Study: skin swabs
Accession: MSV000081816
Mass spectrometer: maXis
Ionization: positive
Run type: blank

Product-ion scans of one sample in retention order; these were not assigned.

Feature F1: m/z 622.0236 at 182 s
strong (>30%): 622.025
medium (5-30%): 175.036 208.994 228.149 232.917 250.914 267.943 288.930 292.930 303.059 311.954 327.974 331.957 336.950 351.956 373.959 391.972 393.967 411.975 434.773 477.008 539.993 558.026 560.899 578.149
weak (<5%): 245.938 412.867 477.985

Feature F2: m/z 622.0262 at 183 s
strong (>30%): 622.025
medium (5-30%): 214.992 244.930 285.960 289.938 291.934 331.952 352.932 353.948 374.041 380.063 393.970 396.946 453.825 483.869 514.754 558.006
weak (<5%): 267.951 370.932 373.966 487.787 512.969 515.858 540.049

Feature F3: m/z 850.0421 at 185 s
strong (>30%): 808.000
medium (5-30%): 164.960 245.954 248.921 297.922 366.723 386.720 404.948 418.038 451.778 452.938 461.823 508.501 631.745 636.969 647.612 671.575
weak (<5%): 377.009

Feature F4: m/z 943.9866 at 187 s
strong (>30%): 228.122 943.985
medium (5-30%): 254.102 272.087 336.002 376.166 485.941 576.914 580.025 639.095 669.800 740.061
weak (<5%): 289.991 626.664 684.725 785.879

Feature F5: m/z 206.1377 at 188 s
strong (>30%): 206.141
medium (5-30%): 145.921 169.158 188.132

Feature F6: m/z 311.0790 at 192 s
strong (>30%): 218.025 311.080
medium (5-30%): 113.134 156.008 170.052 171.054 189.063 220.019 231.094 270.070 282.891 309.131
weak (<5%): 162.008 175.036 184.114 218.246 218.985

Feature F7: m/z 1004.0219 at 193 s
strong (>30%): 943.995
medium (5-30%): 298.239 418.797 504.601 512.910 552.003 598.766 690.645 716.602 789.987 792.212 813.008 893.427 912.534 944.090 944.993 945.052 946.015
weak (<5%): 319.220 578.075 771.950 958.000

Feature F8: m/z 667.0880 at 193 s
strong (>30%): 622.021
medium (5-30%): 229.917 246.920 288.921 314.792 355.064 421.949 465.968 477.039 540.008 618.758 622.272 623.026 623.165 625.294 626.902 629.039
weak (<5%): 600.069 619.993 622.326 622.361

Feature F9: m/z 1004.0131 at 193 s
strong (>30%): 943.992
medium (5-30%): 228.121 332.235 422.826 457.709 509.837 611.035 662.693 702.839 773.402 778.743 805.573 851.848 922.536 944.972 966.806 967.056

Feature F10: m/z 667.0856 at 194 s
strong (>30%): 622.025
medium (5-30%): 220.899 341.948 413.985 414.981 464.958 489.093 540.013 599.719 615.647 622.075 623.044 624.509 627.023
weak (<5%): 415.965

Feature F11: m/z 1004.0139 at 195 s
strong (>30%): 943.994
medium (5-30%): 173.081 228.119 304.875 356.137 433.976 465.739 502.104 578.637 589.697 604.850 621.922 630.943 641.819 663.798 677.997 692.623 697.985 698.839 702.673 713.822 739.188 817.680 840.927 846.067 944.996
weak (<5%): 944.751 945.251

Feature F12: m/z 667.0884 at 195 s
strong (>30%): 622.026
medium (5-30%): 229.124 241.197 244.000 268.818 272.936 372.805 416.438 475.972 477.995 536.796 540.017 542.816 551.295 571.947 623.031 632.208
weak (<5%): 317.958 392.820 507.918 541.162 542.331 619.960

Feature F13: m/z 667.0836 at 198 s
strong (>30%): 622.029
medium (5-30%): 190.893 210.913 222.165 229.920 234.014 297.164 348.928 353.964 354.762 365.109 393.960 397.977 420.887 452.719 465.971 475.996 485.181 515.932 534.891 539.987 545.227 569.137 604.638 621.457 623.031
weak (<5%): 529.841 533.850

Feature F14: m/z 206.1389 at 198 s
strong (>30%): 206.141
medium (5-30%): 76.074 159.113 170.123 178.121 188.120
weak (<5%): 102.051 103.073

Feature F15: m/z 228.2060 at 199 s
strong (>30%): 106.036 121.063 156.134 162.089 183.153 186.959 228.207
medium (5-30%): 179.023 183.134 211.265

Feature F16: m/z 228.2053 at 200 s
strong (>30%): 183.149 228.203
medium (5-30%): 149.063 163.946 169.048 182.988 184.152 210.106 211.114
weak (<5%): 105.029

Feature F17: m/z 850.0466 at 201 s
strong (>30%): 175.987 226.105 229.127 418.708 515.873 566.308 807.995 838.645 850.046
medium (5-30%): 76.036 227.924 228.125 228.904 309.010 370.713 447.773 517.995 583.960 590.922 627.801 655.952 667.040 675.970 713.239 722.969 732.671 790.381 824.038

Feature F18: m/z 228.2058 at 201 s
strong (>30%): 105.032 147.034 155.112 228.207
medium (5-30%): 135.944

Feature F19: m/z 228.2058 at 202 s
strong (>30%): 155.974 181.055

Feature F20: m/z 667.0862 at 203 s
strong (>30%): 622.033
medium (5-30%): 269.997 289.941 292.949 318.015 354.894 427.904 455.331 475.998 508.709 514.710 539.994 540.047 566.084 575.906 600.873 623.015
weak (<5%): 627.541

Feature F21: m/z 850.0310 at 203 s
strong (>30%): 808.005
medium (5-30%): 228.123 265.986 350.917 384.875 388.985 393.854 419.970 454.824 461.001 470.011 475.922 497.686 589.226 636.701 655.986 660.238 664.695 675.989 741.678 747.137 753.708 808.099 808.990 822.170
weak (<5%): 660.904

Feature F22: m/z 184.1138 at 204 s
strong (>30%): 141.958 156.137 161.098 184.114
medium (5-30%): 97.970 142.955 143.089 151.068 157.144 159.967 162.102 163.110
weak (<5%): 154.912

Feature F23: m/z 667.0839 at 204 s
strong (>30%): 622.028
medium (5-30%): 212.943 226.105 246.914 250.800 255.988 276.163 307.929 337.090 340.038 359.238 400.989 413.970 414.661 428.754 436.161 455.812 478.009 512.808 549.898 557.997 583.931 600.985 623.041 624.035 639.262 643.014 659.711

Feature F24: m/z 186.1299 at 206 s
strong (>30%): 163.114 164.120 181.127 186.131
medium (5-30%): 99.072 103.011 121.098 127.092 128.949 140.069 143.996 145.103 161.101 181.955 182.127

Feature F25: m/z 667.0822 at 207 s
strong (>30%): 622.030
medium (5-30%): 249.933 289.951 333.060 334.069 336.009 355.047 355.066 357.047 406.993 409.017 412.826 421.967 476.011 476.059 496.155 623.027 633.939 665.124
weak (<5%): 452.727

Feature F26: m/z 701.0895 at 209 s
strong (>30%): 333.076 355.045 356.041
medium (5-30%): 228.125 248.908 334.054 348.087 349.027 351.025 357.056 367.040 375.099 385.041 387.036 392.019 513.993 656.291 659.094
weak (<5%): 338.018 357.030 391.023 661.886 667.819 667.887

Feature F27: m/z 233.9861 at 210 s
strong (>30%): 233.988
medium (5-30%): 89.069 135.089 173.088 175.954 188.125 189.962 215.178

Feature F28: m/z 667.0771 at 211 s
strong (>30%): 622.024 623.034
medium (5-30%): 161.051 274.932 320.853 321.051 361.955 407.095 413.972 415.973 424.823 455.986 462.948 477.988 532.790 541.840 591.746 593.978 599.841 605.138 643.182
weak (<5%): 301.772 301.800 572.840

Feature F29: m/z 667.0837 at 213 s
strong (>30%): 622.031
medium (5-30%): 216.106 226.103 228.119 232.927 289.940 294.940 343.917 405.681 413.976 415.939 415.988 453.958 460.113 472.025 475.996 477.986 488.166 505.254 539.996 542.788 546.203 563.114 564.313 606.230 623.062 626.527 648.223

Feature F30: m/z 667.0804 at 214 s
strong (>30%): 622.028
medium (5-30%): 227.927 232.925 283.224 290.926 312.923 331.951 333.066 372.984 393.984 456.967 476.019 481.954 484.026 493.825 523.889 541.023 548.830 586.780 621.968 622.190 623.026 624.265 648.338
